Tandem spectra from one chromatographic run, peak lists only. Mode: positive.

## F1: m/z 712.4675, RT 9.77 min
(133.0866,175) / (177.1104,262) / (388.2384,264) / (391.2234,186) / (453.2902,174) / (463.2839,181) / (475.2987,160) / (663.4391,163) / (663.7693,253) / (712.4667,10000)

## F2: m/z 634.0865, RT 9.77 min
(115.0742,230) / (117.0889,212) / (389.2423,217) / (429.2782,201) / (505.3261,212) / (631.4059,423) / (631.6584,606) / (631.9045,529) / (632.1594,431) / (634.0841,10000)

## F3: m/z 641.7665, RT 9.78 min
(117.0890,6191) / (389.2469,8970) / (391.2242,10000) / (439.2742,4692) / (439.7714,4824) / (447.2845,6724) / (449.2639,5293) / (468.2933,6973) / (639.7539,4609) / (640.0825,4575)

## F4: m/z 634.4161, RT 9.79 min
(117.0890,206) / (175.1287,178) / (313.1917,216) / (447.2862,219) / (521.3144,169) / (563.3716,281) / (631.3989,224) / (631.6525,541) / (631.9030,197) / (634.4158,10000)

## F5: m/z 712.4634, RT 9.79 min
(87.0437,126) / (99.0809,107) / (402.2468,111) / (468.2896,109) / (663.7656,193) / (664.0953,117) / (710.2202,113) / (710.4767,110) / (710.9611,116) / (712.4636,10000)

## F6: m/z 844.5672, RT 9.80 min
(175.1308,214) / (389.2411,209) / (447.2821,213) / (505.3205,166) / (506.3265,190) / (621.4108,204) / (790.1783,381) / (790.5197,475) / (790.8424,467) / (844.5681,10000)

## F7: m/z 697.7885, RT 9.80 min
(347.1932,176) / (419.2587,316) / (521.3163,165) / (526.3326,179) / (623.3875,285) / (648.7515,249) / (649.0973,350) / (681.4276,219) / (695.4325,295) / (697.7882,10000)

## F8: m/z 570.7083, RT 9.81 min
(108.0831,210) / (157.1245,193) / (252.8713,182) / (313.1945,177) / (380.2390,180) / (389.2416,664) / (438.2740,252) / (447.2862,366) / (563.3580,312) / (570.7076,10000)

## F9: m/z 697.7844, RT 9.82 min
(117.0887,182) / (175.1268,134) / (405.2412,139) / (446.2751,129) / (447.2787,135) / (519.3145,147) / (649.0822,153) / (649.4238,137) / (651.4072,140) / (697.7844,10000)

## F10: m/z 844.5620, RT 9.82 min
(186.1203,171) / (505.3212,154) / (563.3579,222) / (621.4031,153) / (737.4868,218) / (790.1699,342) / (790.5022,506) / (790.8393,316) / (791.1815,180) / (844.5621,10000)

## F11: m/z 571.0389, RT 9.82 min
(115.0710,195) / (313.1920,190) / (389.2390,408) / (409.2543,397) / (409.7585,214) / (429.2736,201) / (447.2838,276) / (505.3257,386) / (563.3586,510) / (571.0388,10000)

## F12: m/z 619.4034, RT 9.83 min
(351.9508,398) / (393.9609,800) / (413.9684,449) / (415.9626,599) / (455.9772,636) / (475.9835,669) / (477.9792,1455) / (539.9932,3561) / (558.0044,1120) / (619.4016,10000)

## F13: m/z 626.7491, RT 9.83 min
(133.0847,2898) / (389.2410,3877) / (405.2365,3152) / (409.2595,4250) / (445.2654,3308) / (446.2746,4902) / (447.2825,4988) / (621.4062,3320) / (623.0145,3767) / (624.0211,10000)

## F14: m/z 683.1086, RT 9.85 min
(117.0872,219) / (175.1285,195) / (424.2614,270) / (447.2800,406) / (461.2683,186) / (521.3182,164) / (667.9114,204) / (668.1678,204) / (680.4206,300) / (683.1086,10000)

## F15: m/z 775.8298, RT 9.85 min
(117.0889,218) / (432.2577,236) / (527.3075,181) / (563.8522,190) / (697.7775,186) / (712.4569,199) / (721.4608,228) / (721.7913,226) / (727.1327,353) / (775.8313,10000)

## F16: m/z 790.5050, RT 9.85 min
(99.0792,361) / (679.4459,335) / (697.4608,327) / (698.1080,318) / (736.1279,299) / (736.4620,406) / (741.4471,301) / (741.8255,391) / (746.4828,307) / (790.5049,10000)

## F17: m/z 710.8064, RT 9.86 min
(117.0883,3430) / (175.1286,2576) / (389.2391,4421) / (447.2766,5801) / (505.3167,4956) / (621.4026,3723) / (679.4449,2488) / (707.1110,10000) / (707.4501,6743) / (707.7820,6812)

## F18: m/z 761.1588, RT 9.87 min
(117.0884,172) / (175.1307,172) / (421.2356,199) / (697.4573,165) / (707.4514,339) / (712.4612,306) / (712.8012,244) / (741.4694,162) / (759.1390,231) / (761.1584,10000)

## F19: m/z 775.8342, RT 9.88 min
(117.0907,192) / (157.1237,177) / (425.2505,162) / (440.2627,217) / (461.2846,208) / (711.4442,169) / (721.7963,238) / (726.7956,242) / (727.1353,194) / (775.8342,10000)

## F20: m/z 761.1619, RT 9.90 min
(403.2415,161) / (541.8467,168) / (695.4510,177) / (706.7972,182) / (707.1137,199) / (712.4631,227) / (712.7988,272) / (713.1376,188) / (758.0058,164) / (761.1617,10000)

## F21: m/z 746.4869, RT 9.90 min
(87.0456,160) / (133.0826,171) / (697.4444,231) / (697.7900,315) / (698.1292,223) / (698.4546,240) / (704.9466,150) / (727.4633,150) / (739.4755,189) / (746.4865,10000)

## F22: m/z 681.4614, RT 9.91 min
(377.2069,5190) / (389.2443,8579) / (447.2852,8315) / (461.2872,5352) / (563.3704,5615) / (621.4118,5220) / (678.0986,7168) / (678.4381,10000) / (678.7731,5688) / (679.4456,7344)

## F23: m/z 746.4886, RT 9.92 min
(115.0752,138) / (117.0897,196) / (424.2573,151) / (541.3328,127) / (692.4529,175) / (695.4365,121) / (697.4501,195) / (697.7870,161) / (698.1212,229) / (746.4894,10000)

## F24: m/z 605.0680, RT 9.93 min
(117.0896,198) / (313.1917,259) / (331.2058,150) / (375.2300,172) / (389.2440,220) / (402.2506,307) / (489.3170,156) / (505.3300,183) / (549.3578,179) / (605.0670,10000)

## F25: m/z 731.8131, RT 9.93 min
(233.1742,237) / (361.2166,237) / (405.2352,224) / (490.8084,199) / (682.7777,342) / (683.1129,301) / (683.4517,388) / (709.4614,219) / (728.8088,281) / (731.8134,10000)

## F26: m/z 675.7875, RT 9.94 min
(133.0839,5879) / (389.2463,9087) / (403.2409,7642) / (432.2629,7563) / (438.2786,7109) / (438.7844,6099) / (447.2892,10000) / (461.2845,7388) / (519.8271,6118) / (653.7665,9028)

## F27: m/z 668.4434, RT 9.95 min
(117.0901,122) / (331.2013,125) / (391.2250,136) / (409.7583,161) / (410.2537,120) / (447.2872,177) / (468.2971,122) / (505.3282,194) / (621.4147,139) / (668.4432,10000)

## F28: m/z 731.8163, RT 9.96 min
(361.2150,132) / (403.2456,160) / (460.2948,167) / (482.3065,143) / (677.7756,154) / (683.1174,277) / (683.4529,250) / (685.0953,170) / (729.1362,130) / (731.8159,10000)

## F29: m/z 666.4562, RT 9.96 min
(117.0905,3164) / (389.2493,3865) / (409.2624,3865) / (439.2733,2805) / (447.2874,4375) / (449.2701,3022) / (505.3289,3606) / (663.0997,3948) / (663.4327,10000) / (663.7686,3513)

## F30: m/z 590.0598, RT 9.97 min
(313.1927,146) / (389.2453,238) / (409.2640,207) / (438.2828,149) / (447.2878,256) / (505.3314,123) / (563.3801,189) / (587.6332,140) / (588.1296,121) / (590.0591,10000)

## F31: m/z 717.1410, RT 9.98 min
(117.0906,172) / (133.0841,145) / (361.2190,153) / (419.2592,179) / (463.2815,145) / (497.3133,139) / (521.3186,168) / (668.4453,160) / (668.7812,207) / (717.1405,10000)

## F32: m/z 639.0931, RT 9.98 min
(108.0844,235) / (115.0777,183) / (175.1305,235) / (255.1534,202) / (380.2446,214) / (389.2462,220) / (424.2598,191) / (505.3296,550) / (636.3972,198) / (639.0908,10000)

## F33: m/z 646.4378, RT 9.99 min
(117.0900,6377) / (347.2005,5142) / (380.2438,6851) / (389.2482,7578) / (405.2425,8306) / (417.2567,5869) / (447.2880,10000) / (504.3213,6235) / (504.8234,5303) / (533.3448,5127)

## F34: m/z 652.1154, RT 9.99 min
(117.0901,7280) / (313.1910,8555) / (389.2454,9868) / (447.2865,10000) / (448.2962,7607) / (475.2991,6313) / (504.3171,7720) / (505.3279,7852) / (563.3660,9321) / (621.4135,6973)

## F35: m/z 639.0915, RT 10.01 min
(117.0895,224) / (389.2469,158) / (395.2476,127) / (429.2743,193) / (447.2868,206) / (482.3054,138) / (505.3277,160) / (563.3732,170) / (621.4117,274) / (639.0905,10000)

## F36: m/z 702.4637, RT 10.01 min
(175.1323,273) / (361.2123,210) / (446.2780,193) / (482.3112,258) / (593.3696,187) / (653.4215,198) / (653.7581,210) / (654.1030,372) / (679.4481,176) / (702.4641,10000)

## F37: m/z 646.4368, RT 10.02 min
(117.0899,10000) / (233.1699,8032) / (380.7468,6841) / (405.2387,8887) / (417.2562,7979) / (447.2875,7744) / (467.3041,8237) / (475.2997,9482) / (496.3221,8159) / (562.8583,7021)

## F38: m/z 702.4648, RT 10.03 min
(108.0845,127) / (117.0875,168) / (175.1307,115) / (477.2942,132) / (505.3272,155) / (526.3395,115) / (653.4317,118) / (653.7642,126) / (654.0939,163) / (702.4655,10000)

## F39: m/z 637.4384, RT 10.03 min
(117.0888,6089) / (361.2169,6016) / (395.2465,6016) / (424.2693,5117) / (447.2895,10000) / (505.3252,7251) / (621.4117,5029) / (635.1578,6836) / (635.4059,5752) / (635.6569,6030)

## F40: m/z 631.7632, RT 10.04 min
(361.2167,5923) / (380.2370,6636) / (389.2462,10000) / (395.2479,5161) / (419.2548,5352) / (424.2673,5840) / (447.2875,6270) / (453.2890,5986) / (482.3064,5444) / (511.8274,5825)

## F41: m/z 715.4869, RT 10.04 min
(117.0903,5054) / (313.1962,5288) / (363.1976,6616) / (389.2454,4763) / (447.2876,5884) / (454.2727,5459) / (711.7946,7764) / (712.1247,10000) / (712.4618,7393) / (712.8030,5186)

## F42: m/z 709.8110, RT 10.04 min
(117.0906,7085) / (305.1523,9043) / (363.1921,7163) / (396.2354,6323) / (483.2964,7437) / (563.3691,6909) / (570.3528,7202) / (653.4384,9277) / (653.7642,10000) / (687.4529,7183)

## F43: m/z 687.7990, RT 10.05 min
(409.2709,136) / (447.2914,253) / (533.3494,163) / (621.4235,158) / (639.4314,227) / (639.7561,154) / (651.4384,171) / (671.9414,204) / (685.4509,163) / (687.7983,10000)

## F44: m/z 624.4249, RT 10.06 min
(393.9703,355) / (415.9742,313) / (475.9962,410) / (477.9910,445) / (540.0082,1455) / (558.0152,441) / (622.0325,10000) / (624.4243,4270)

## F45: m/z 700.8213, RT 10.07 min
(117.0912,4426) / (409.2712,4026) / (447.2928,9966) / (563.3754,6562) / (697.1279,6196) / (697.4641,10000) / (697.8011,5879) / (698.4861,4355) / (698.9893,3992) / (699.2286,3813)

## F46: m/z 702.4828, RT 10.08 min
(313.2020,107) / (389.2523,119) / (403.2545,109) / (432.2782,130) / (438.2919,126) / (447.2983,169) / (461.2994,127) / (490.3215,113) / (505.3447,104) / (702.4833,10000)

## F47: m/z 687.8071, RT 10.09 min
(115.0781,121) / (117.0924,136) / (175.1358,93) / (197.1176,98) / (371.2475,93) / (468.3122,106) / (477.3063,92) / (482.3109,100) / (505.3393,116) / (687.8076,10000)

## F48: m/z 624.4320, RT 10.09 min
(351.9668,310) / (393.9772,382) / (455.9932,445) / (476.0018,408) / (477.9995,478) / (540.0157,1311) / (558.0302,519) / (622.0402,10000) / (624.4318,9331)

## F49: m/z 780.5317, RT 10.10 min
(99.0821,246) / (382.2291,335) / (702.1430,292) / (726.4958,244) / (731.8458,376) / (732.1676,267) / (732.4932,249) / (736.1736,241) / (736.4972,271) / (780.5338,10000)

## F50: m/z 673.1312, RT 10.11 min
(117.0922,183) / (175.1352,149) / (313.2041,179) / (359.2290,162) / (433.2805,199) / (447.2984,165) / (487.3373,184) / (505.3388,155) / (671.4480,303) / (673.1302,10000)

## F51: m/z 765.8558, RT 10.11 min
(157.1232,165) / (417.2676,130) / (621.4258,150) / (687.4652,184) / (702.4734,140) / (717.1577,224) / (717.4874,350) / (717.8240,160) / (746.1726,138) / (765.8563,10000)

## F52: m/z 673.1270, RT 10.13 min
(117.0920,133) / (380.2495,120) / (388.2473,109) / (405.2449,98) / (463.2886,155) / (475.3060,100) / (505.3373,133) / (621.4249,103) / (671.4378,94) / (673.1274,10000)

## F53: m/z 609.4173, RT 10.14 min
(115.0777,200) / (175.1338,147) / (371.2393,146) / (389.2558,170) / (447.2926,322) / (448.2951,132) / (505.3414,191) / (563.3829,256) / (599.9647,151) / (609.4169,10000)

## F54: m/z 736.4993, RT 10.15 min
(361.2218,292) / (417.2663,261) / (463.2886,243) / (687.4704,545) / (687.8000,614) / (688.1297,469) / (688.7984,281) / (717.1438,202) / (734.1526,209) / (736.4999,10000)

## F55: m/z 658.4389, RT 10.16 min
(87.0450,258) / (99.0795,202) / (175.1324,255) / (375.2289,166) / (389.2440,200) / (390.2516,201) / (438.2803,211) / (447.2871,328) / (505.3243,167) / (658.4377,10000)

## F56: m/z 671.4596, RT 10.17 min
(117.0912,6655) / (371.2377,6162) / (380.2389,5601) / (389.2453,10000) / (417.2622,5918) / (447.2882,9902) / (504.3174,5986) / (505.3326,6914) / (563.3698,9536) / (624.0768,5630)

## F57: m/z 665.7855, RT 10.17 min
(117.0903,5366) / (389.2469,10000) / (405.2412,5449) / (409.2655,4907) / (417.2591,4878) / (446.2787,5967) / (446.7827,5034) / (447.2870,7939) / (467.3029,5381) / (475.2966,6895)

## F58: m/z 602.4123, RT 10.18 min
(117.0905,5830) / (313.1909,4927) / (380.2406,9097) / (389.2483,8452) / (409.2644,6694) / (438.2830,10000) / (447.2882,9561) / (467.3042,8242) / (467.8039,5693) / (563.3657,5098)

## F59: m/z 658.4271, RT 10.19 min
(255.1514,114) / (361.2122,100) / (389.2353,96) / (419.2552,98) / (424.2589,116) / (447.2773,100) / (453.2830,89) / (505.3193,146) / (621.4049,125) / (658.4266,10000)

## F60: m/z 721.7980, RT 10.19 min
(417.2558,137) / (419.2521,170) / (672.7648,221) / (673.1004,301) / (673.4370,276) / (673.7773,149) / (674.1022,186) / (709.4539,150) / (719.4487,149) / (721.7978,10000)

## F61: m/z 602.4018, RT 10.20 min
(117.0868,5195) / (313.1877,6260) / (351.2157,7598) / (380.2358,6768) / (389.2402,8472) / (409.2535,7759) / (438.2739,10000) / (447.2797,8281) / (467.2949,6099) / (496.3162,5757)

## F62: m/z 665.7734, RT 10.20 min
(117.0873,5806) / (347.1942,6138) / (388.2294,7007) / (405.2340,9761) / (408.2520,5874) / (417.2556,5962) / (447.2784,10000) / (475.2927,8491) / (496.3141,8208) / (664.1611,6680)

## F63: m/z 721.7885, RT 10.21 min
(117.0854,120) / (375.2245,130) / (424.2444,104) / (549.3384,105) / (651.4071,105) / (672.7580,114) / (673.0900,148) / (673.4276,172) / (685.9230,126) / (721.7883,10000)

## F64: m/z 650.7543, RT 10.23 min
(99.0766,5801) / (366.2171,5322) / (395.2354,7554) / (409.2441,9287) / (419.2460,5439) / (424.2520,7568) / (447.2733,10000) / (453.2749,7124) / (467.2893,5142) / (477.2835,5205)

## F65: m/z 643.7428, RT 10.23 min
(137.1008,233) / (331.1998,214) / (342.2025,223) / (373.2211,215) / (389.2361,364) / (433.2573,209) / (447.2692,367) / (607.3721,220) / (621.3889,202) / (643.7413,10000)

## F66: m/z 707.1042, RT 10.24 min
(108.0810,149) / (395.2279,204) / (477.2781,150) / (505.3077,166) / (653.4052,147) / (658.4110,248) / (658.7426,197) / (659.0784,151) / (675.1585,143) / (707.1049,10000)

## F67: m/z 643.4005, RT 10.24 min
(115.0686,211) / (344.1961,143) / (389.2302,153) / (409.2391,168) / (433.2589,152) / (447.2675,211) / (489.2845,133) / (505.3079,177) / (622.3837,134) / (643.3996,10000)

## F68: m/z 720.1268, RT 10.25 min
(403.2254,5708) / (447.2688,10000) / (461.2623,6387) / (490.2874,6709) / (505.3050,6279) / (672.7486,5552) / (679.4222,5464) / (716.4357,8525) / (716.7742,7983) / (717.1024,6538)

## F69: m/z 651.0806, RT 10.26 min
(117.0848,5493) / (335.1942,4924) / (389.2301,5020) / (395.2259,7007) / (419.2365,7651) / (424.2467,10000) / (453.2708,6230) / (482.2806,5342) / (482.7896,5381) / (496.8011,5244)

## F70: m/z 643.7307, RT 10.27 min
(117.0846,142) / (344.1912,121) / (371.2168,130) / (389.2237,183) / (433.2511,140) / (505.3091,137) / (563.3423,135) / (641.8784,140) / (642.1399,142) / (643.7294,10000)

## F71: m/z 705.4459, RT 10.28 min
(117.0836,7466) / (175.1229,6646) / (447.2688,4929) / (467.2762,6079) / (489.2904,5073) / (658.0666,6582) / (658.4031,10000) / (658.7430,7891) / (702.0829,5605) / (702.4254,8726)

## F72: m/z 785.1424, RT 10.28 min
(133.0747,423) / (417.7463,347) / (707.4213,331) / (736.1110,899) / (736.4462,687) / (736.7733,439) / (737.1182,407) / (737.4479,403) / (782.4836,335) / (785.1431,10000)

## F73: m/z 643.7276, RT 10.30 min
(117.0852,110) / (389.2254,143) / (402.2346,116) / (433.2486,112) / (438.2588,153) / (447.2661,154) / (518.3099,115) / (641.8767,205) / (642.1282,314) / (643.7277,10000)

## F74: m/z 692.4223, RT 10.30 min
(117.0839,193) / (419.2304,114) / (446.7560,119) / (447.2646,128) / (504.2924,124) / (505.3039,139) / (643.7265,160) / (644.0590,147) / (675.1428,118) / (692.4227,10000)

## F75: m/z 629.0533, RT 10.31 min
(313.1750,176) / (380.2177,126) / (389.2241,184) / (409.2449,174) / (447.2624,382) / (496.2961,221) / (505.2964,218) / (506.3032,139) / (627.3710,208) / (629.0532,10000)

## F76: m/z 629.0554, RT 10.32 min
(313.1835,144) / (380.2200,108) / (389.2249,257) / (409.2441,103) / (447.2619,196) / (467.2791,119) / (505.3021,257) / (563.3394,144) / (621.3759,159) / (629.0551,10000)

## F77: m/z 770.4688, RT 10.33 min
(432.2476,168) / (563.3240,177) / (677.7515,188) / (706.7660,238) / (707.1026,187) / (721.4427,351) / (721.7735,773) / (722.1064,303) / (722.4464,220) / (770.4685,10000)

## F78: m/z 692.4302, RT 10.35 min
(347.1870,82) / (389.2274,101) / (417.2419,104) / (446.2572,75) / (447.2662,97) / (463.2655,85) / (475.2746,111) / (504.3039,80) / (505.3068,135) / (692.4305,10000)

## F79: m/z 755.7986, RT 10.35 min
(475.2768,143) / (505.2950,160) / (678.0850,167) / (692.4355,179) / (706.7704,521) / (707.1008,310) / (707.4378,405) / (708.0975,150) / (711.4305,169) / (755.7984,10000)

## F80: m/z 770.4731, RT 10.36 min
(99.0762,219) / (117.0868,192) / (447.2659,293) / (505.2973,228) / (677.7492,189) / (707.0961,198) / (721.4299,268) / (722.1094,203) / (767.4578,208) / (770.4747,10000)

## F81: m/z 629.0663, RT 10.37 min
(117.0851,117) / (389.2335,172) / (409.2460,137) / (438.2657,137) / (447.2720,177) / (467.2870,121) / (505.3118,204) / (563.3485,192) / (621.3887,117) / (629.0669,10000)

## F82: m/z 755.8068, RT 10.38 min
(115.0694,192) / (117.0840,139) / (409.2425,142) / (433.2663,152) / (677.7646,156) / (707.1097,306) / (707.4532,288) / (708.1058,137) / (711.6775,137) / (755.8080,10000)

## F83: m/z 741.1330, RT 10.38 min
(417.2450,307) / (475.2822,179) / (482.2919,181) / (677.7555,228) / (692.1008,419) / (692.4311,388) / (692.7692,615) / (693.1069,334) / (700.6619,172) / (741.1329,10000)

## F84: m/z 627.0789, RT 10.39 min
(117.0865,6260) / (351.2094,4021) / (380.2298,3843) / (389.2336,7773) / (409.2462,4961) / (438.2677,6616) / (447.2739,10000) / (505.3136,8550) / (563.3517,7915) / (621.3931,5151)

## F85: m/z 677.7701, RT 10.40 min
(117.0875,100) / (366.2143,84) / (419.2467,113) / (424.2549,93) / (447.2779,138) / (453.2781,126) / (563.3627,74) / (621.3959,76) / (651.4100,95) / (677.7703,10000)

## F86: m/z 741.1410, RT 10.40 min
(410.2431,129) / (468.2851,144) / (475.7884,138) / (504.3041,146) / (692.1025,253) / (692.4435,295) / (692.7745,319) / (693.1115,181) / (700.4398,136) / (741.1412,10000)

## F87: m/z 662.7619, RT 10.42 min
(117.0851,226) / (344.2042,229) / (409.2491,211) / (447.2762,320) / (460.2824,210) / (489.2949,194) / (505.3152,199) / (563.3572,210) / (643.7673,180) / (662.7600,10000)

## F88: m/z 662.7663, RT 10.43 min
(117.0872,119) / (313.1894,122) / (375.2224,154) / (389.2483,242) / (433.2682,148) / (447.2807,243) / (489.3115,128) / (563.3634,136) / (576.3701,125) / (662.7662,10000)

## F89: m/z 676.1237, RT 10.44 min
(186.1192,5771) / (389.2395,6494) / (409.2588,5693) / (419.2493,5830) / (447.2819,5693) / (467.2896,5493) / (505.3199,6533) / (621.4061,7134) / (628.7443,10000) / (629.0773,8779)

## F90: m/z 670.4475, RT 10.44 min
(117.0879,7251) / (366.2195,5176) / (366.7216,5684) / (380.2372,7217) / (395.2427,6841) / (424.2617,10000) / (438.2778,5703) / (447.2856,5645) / (453.2790,6431) / (667.6718,9272)

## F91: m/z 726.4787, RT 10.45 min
(380.2329,128) / (381.2291,134) / (391.2177,120) / (439.2640,190) / (449.2605,123) / (677.4492,159) / (677.7814,230) / (678.1107,209) / (679.4550,111) / (726.4782,10000)

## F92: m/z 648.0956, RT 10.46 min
(117.0882,332) / (175.1264,278) / (409.2587,484) / (447.2827,338) / (506.3224,278) / (621.4008,287) / (628.7480,383) / (629.0742,469) / (629.4208,289) / (648.0949,10000)

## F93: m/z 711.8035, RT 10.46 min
(117.0899,226) / (446.2775,202) / (662.7711,547) / (663.1022,471) / (663.4354,724) / (663.7787,258) / (678.4327,407) / (678.6836,255) / (679.4417,213) / (711.8023,10000)

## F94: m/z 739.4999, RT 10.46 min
(380.2409,5420) / (438.2767,4717) / (447.2838,6499) / (490.3031,5186) / (519.3235,4426) / (692.1248,3887) / (735.8083,10000) / (736.1423,6528) / (736.4758,6113) / (736.8157,4412)

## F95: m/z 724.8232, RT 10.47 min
(117.0896,4189) / (409.2577,3997) / (439.2694,3613) / (677.4424,7803) / (677.7790,10000) / (678.1130,5645) / (721.1309,6636) / (721.4677,4492) / (721.8007,5605) / (722.4726,4314)

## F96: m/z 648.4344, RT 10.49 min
(313.1953,263) / (380.2427,219) / (389.2472,368) / (409.2634,265) / (438.2811,244) / (447.2868,386) / (505.3282,244) / (563.3722,234) / (621.4098,329) / (648.4335,10000)

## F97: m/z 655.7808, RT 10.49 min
(344.2107,4507) / (373.2284,4902) / (389.2432,5630) / (409.2586,6812) / (431.2710,6860) / (433.2721,5601) / (460.2945,10000) / (489.3135,5537) / (518.3388,4583) / (652.9139,5068)

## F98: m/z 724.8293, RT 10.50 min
(117.0897,4673) / (389.2425,4729) / (447.2877,3977) / (468.2896,5342) / (497.3114,5327) / (677.7831,5298) / (721.1367,6968) / (721.4731,6050) / (721.8040,10000) / (722.1404,6953)

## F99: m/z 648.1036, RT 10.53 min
(117.0911,136) / (380.2399,148) / (447.2885,196) / (467.3058,174) / (505.3348,223) / (563.3735,159) / (645.4186,208) / (645.6715,208) / (645.9224,282) / (648.1041,10000)

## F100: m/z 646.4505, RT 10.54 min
(117.0903,4397) / (380.2415,4809) / (389.2486,6818) / (409.7645,4648) / (438.2843,4748) / (438.7841,4830) / (447.2890,10000) / (467.3048,7806) / (505.3344,6491) / (621.4125,8552)

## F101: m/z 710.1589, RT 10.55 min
(388.2389,3743) / (409.2626,4270) / (446.2839,3752) / (447.2873,4309) / (475.2955,4712) / (504.3196,5913) / (562.3668,3906) / (662.7770,5249) / (663.1115,10000) / (663.4423,3235)

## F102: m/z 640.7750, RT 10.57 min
(351.2236,4536) / (380.2416,7559) / (389.2466,10000) / (409.2653,7104) / (409.7649,6475) / (438.2857,9619) / (447.2908,9136) / (467.3035,6421) / (467.8087,4485) / (496.3273,5894)

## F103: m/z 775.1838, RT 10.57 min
(439.7981,208) / (454.2761,221) / (489.3151,186) / (696.8087,277) / (711.4778,324) / (726.1516,378) / (726.4862,422) / (726.8208,519) / (727.1548,323) / (775.1844,10000)

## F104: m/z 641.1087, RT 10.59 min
(117.0895,8794) / (380.2443,7280) / (389.2521,9790) / (409.2640,9062) / (409.7650,6592) / (438.2835,9146) / (447.2890,10000) / (467.3056,8823) / (467.8042,5947) / (496.3216,7671)

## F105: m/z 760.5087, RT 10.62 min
(446.2804,146) / (461.2852,161) / (648.0996,157) / (697.1297,254) / (711.4705,256) / (711.8081,391) / (712.1429,303) / (712.4763,133) / (737.5031,132) / (760.5102,10000)

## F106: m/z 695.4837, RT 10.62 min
(438.2849,7124) / (648.1016,10000) / (648.4373,8267) / (648.7700,5430) / (649.0978,4270) / (651.4256,4280) / (692.9493,4775) / (693.2015,5854) / (693.4584,7886) / (693.7077,4307)

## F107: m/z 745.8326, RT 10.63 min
(366.2334,252) / (409.7758,235) / (424.2625,236) / (453.2924,235) / (696.8005,728) / (697.1379,1058) / (697.4732,940) / (697.8043,335) / (698.1425,250) / (745.8345,10000)

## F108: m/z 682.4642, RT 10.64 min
(351.2226,111) / (375.2326,195) / (389.2503,154) / (409.2734,141) / (447.2896,262) / (460.3027,111) / (496.3401,114) / (621.4195,115) / (679.4614,118) / (682.4650,10000)

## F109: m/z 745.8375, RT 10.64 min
(497.3100,235) / (681.4282,144) / (682.4490,143) / (696.8017,463) / (697.1378,443) / (697.4735,794) / (697.8093,260) / (698.1439,173) / (726.4948,162) / (745.8374,10000)

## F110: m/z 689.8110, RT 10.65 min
(117.0908,6030) / (424.2757,9512) / (433.2798,6445) / (453.2928,6938) / (496.3288,5610) / (511.8386,5610) / (648.1075,6963) / (648.4409,10000) / (648.7735,5073) / (667.7924,9634)

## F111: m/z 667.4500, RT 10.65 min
(351.2187,436) / (438.2874,459) / (447.2933,562) / (467.3159,409) / (563.3787,535) / (621.4109,713) / (648.1033,953) / (648.4456,436) / (664.4466,391) / (667.4528,10000)

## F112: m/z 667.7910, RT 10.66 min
(117.0897,328) / (175.1313,205) / (351.2244,291) / (389.2516,295) / (409.2633,262) / (447.2954,218) / (648.1107,883) / (648.4462,409) / (664.1108,244) / (667.7906,10000)

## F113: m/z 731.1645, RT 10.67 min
(117.0965,258) / (380.2498,231) / (681.9587,258) / (682.1274,474) / (682.4671,592) / (682.8004,1116) / (683.1387,327) / (683.4797,297) / (712.1595,268) / (731.1672,10000)

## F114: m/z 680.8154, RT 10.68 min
(157.1221,5093) / (373.2385,4802) / (389.2491,5425) / (402.2618,5146) / (438.2918,5010) / (447.2924,10000) / (460.3086,5337) / (505.3369,6372) / (621.4182,5356) / (665.4473,8115)

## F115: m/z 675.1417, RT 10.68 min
(351.2256,5283) / (373.2379,10000) / (380.2460,6387) / (402.2633,6147) / (409.2639,6255) / (433.2807,5264) / (447.2944,5376) / (460.2997,6533) / (467.3103,5356) / (489.3214,5815)

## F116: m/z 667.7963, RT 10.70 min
(186.1259,151) / (389.2540,232) / (409.2703,188) / (438.2919,226) / (447.2970,214) / (496.3347,215) / (505.3378,242) / (525.3562,160) / (621.4276,195) / (667.7966,10000)

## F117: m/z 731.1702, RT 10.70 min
(186.1258,119) / (475.3096,133) / (504.3318,182) / (511.8391,112) / (621.4293,107) / (682.1365,349) / (682.4681,555) / (682.8058,426) / (683.1450,146) / (731.1711,10000)

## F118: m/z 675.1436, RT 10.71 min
(373.2359,7524) / (431.2841,7129) / (438.2949,10000) / (460.3042,9053) / (467.3139,9146) / (489.3240,9746) / (505.3434,7104) / (518.3467,6621) / (525.3529,6206) / (549.3704,7524)

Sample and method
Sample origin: Mus musculus
Instrument: maXis
Study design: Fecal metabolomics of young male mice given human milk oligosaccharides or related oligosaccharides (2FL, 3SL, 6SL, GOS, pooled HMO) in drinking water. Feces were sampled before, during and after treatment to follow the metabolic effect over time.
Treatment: 3SL in drinking water
Method: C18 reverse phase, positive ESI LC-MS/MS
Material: feces
Treatment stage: Post-treatment
Time: day after treatment: d8
MassIVE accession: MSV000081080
